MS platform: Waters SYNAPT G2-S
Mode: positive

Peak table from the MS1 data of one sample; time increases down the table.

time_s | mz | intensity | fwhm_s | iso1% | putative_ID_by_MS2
524 | 357.2608 | 4.4e5 | 16 | 17 |
524 | 489.3387 | 4.2e5 | 16 | 23 |
524 | 533.3647 | 4.0e5 | 16 | 26 |
524 | 577.3907 | 2.8e5 | 16 | 26 |
524 | 313.2348 | 2.6e5 | 12 | 14 |
524 | 504.3063 | 9.5e4 | 21 | - |
524 | 363.2887 | 8.0e4 | 16 | - |
524 | 505.3113 | 7.1e4 | 16 | 24 |
524 | 528.4092 | 6.4e4 | 16 | - |
524 | 570.3534 | 5.9e4 | 16 | - |
524 | 549.3389 | 5.5e4 | 16 | - |
524 | 572.4352 | 5.3e4 | 16 | - |
524 | 593.3643 | 4.5e4 | 16 | 27 |
524 | 269.2086 | 4.2e4 | 16 | - |
524 | 423.3304 | 3.7e4 | 16 | - |
524 | 508.3385 | 3.4e4 | 16 | - |
524 | 335.2789 | 3.0e4 | 12 | - |
524 | 511.3825 | 3.0e4 | 16 | - |
524 | 461.2860 | 2.8e4 | 16 | - |
524 | 417.2604 | 1.7e4 | 16 | - |
524 | 329.2083 | 1.0e4 | 16 | - |
524 | 279.2314 | 9.4e3 | 12 | - |
524 | 133.0860 | 8.5e3 | 16 | - |
524 | 466.2891 | 8.2e3 | 16 | - |
524 | 177.1127 | 5.6e3 | 16 | - |
524 | 551.3358 | 3.8e3 | 21 | - |
524 | 786.5069 | 2.8e3 | 30 | - |
529 | 303.2319 | 3.2e4 | 21 | - |
533 | 365.1356 | 5.2e4 | 14 | - |
533 | 454.2913 | 3.8e4 | 12 | - | LPE 16:0, C21H44NO7P [M+H]+
533 | 436.2813 | 1.2e4 | 12 | - |
533 | 313.2733 | 9.6e3 | 17 | - |
533 | 526.3137 | 2.3e3 | 34 | - |
538 | 496.3387 | 2.1e6 | 17 | 24 | LPC 16:0, C24H50NO7P [M+H]+
538 | 522.3539 | 1.7e6 | 14 | 26 | C26H53NO7P+
538 | 518.3204 | 2.7e5 | 17 | 24 | C24H50NNaO7P+
538 | 544.3358 | 2.4e5 | 14 | 24 | C26H52NNaO7P+
538 | 184.0736 | 1.7e5 | 17 | 5 |
538 | 530.3220 | 1.3e5 | 26 | - |
538 | 478.3278 | 4.9e4 | 17 | 25 |
538 | 534.2941 | 3.2e4 | 17 | - |
538 | 459.2472 | 2.9e4 | 17 | - |
538 | 104.1072 | 1.9e4 | 18 | - |
538 | 503.3534 | 1.6e4 | 14 | - |
538 | 240.0995 | 9.5e3 | 22 | - |
538 | 606.3879 | 8.3e3 | 21 | - |
538 | 524.2965 | 6.3e3 | 17 | - |
538 | 124.9999 | 6.2e3 | 26 | - |
538 | 563.3534 | 6.1e3 | 14 | - |
538 | 607.3822 | 4.5e3 | 18 | - |
538 | 666.3945 | 2.2e3 | 17 | - |
542 | 480.3073 | 2.0e5 | 18 | - | LPE 18:1, C23H46NO7P [M+H]+
542 | 504.3429 | 4.3e4 | 18 | 29 |
542 | 339.2889 | 2.9e4 | 18 | - |
542 | 502.2893 | 2.3e4 | 18 | - |
542 | 371.2762 | 1.5e4 | 12 | - |
542 | 301.2157 | 1.0e4 | 21 | - |
542 | 426.8083 | 9.2e3 | 18 | - |
542 | 636.3855 | 8.6e3 | 21 | - |
542 | 327.2500 | 8.6e3 | 21 | - |
542 | 413.8001 | 7.1e3 | 12 | - |
542 | 486.2654 | 6.1e3 | 14 | - |
542 | 319.2241 | 4.9e3 | 30 | - |
547 | 285.2211 | 1.6e4 | 12 | - |
547 | 650.3990 | 2.7e3 | 26 | 48 |
551 | 580.3586 | 7.1e4 | 12 | 32 |
551 | 602.3403 | 1.7e4 | 12 | - |
551 | 329.2468 | 1.3e4 | 21 | - |
551 | 549.3731 | 1.2e4 | 18 | - |
551 | 738.5020 | 9.3e3 | 18 | 32 |
551 | 397.2932 | 7.8e3 | 26 | - |
551 | 782.5168 | 4.2e3 | 18 | 36 |
554 | 510.3537 | 3.9e5 | 12 | - |
554 | 594.3742 | 6.4e4 | 16 | - |
554 | 532.3352 | 6.2e4 | 12 | - |
554 | 616.3570 | 2.3e4 | 25 | - |
554 | 445.2872 | 1.8e4 | 16 | - |
554 | 771.4860 | 1.5e4 | 16 | - |
554 | 473.3437 | 1.4e4 | 12 | - |
554 | 648.3845 | 9.0e3 | 21 | - |
554 | 676.4141 | 4.0e3 | 16 | - |
554 | 634.3695 | 3.6e3 | 16 | - |
554 | 795.5687 | 2.2e3 | 17 | - |
559 | 507.3277 | 1.1e5 | 17 | 28 |
559 | 463.3019 | 8.9e4 | 21 | - |
559 | 621.3941 | 7.5e3 | 21 | 62 |
559 | 639.4053 | 6.3e3 | 26 | - |
559 | 399.3465 | 2.9e3 | 56 | - |
559 | 277.2159 | 2.9e3 | 30 | - |
559 | 656.3868 | 2.2e3 | 17 | - |
559 | 660.3873 | 2.2e3 | 34 | - |
563 | 632.3884 | 6.7e3 | 26 | - |
563 | 744.4407 | 4.8e3 | 14 | - |
563 | 627.5322 | 4.5e3 | 69 | 42 |
563 | 350.2661 | 4.5e3 | 12 | - |
563 | 740.5189 | 4.1e3 | 55 | 50 |
563 | 716.5191 | 3.4e3 | 60 | 43 |
563 | 622.3685 | 2.8e3 | 44 | - |
563 | 264.2681 | 2.1e3 | 55 | - |
563 | 688.4177 | 2.1e3 | 17 | - |
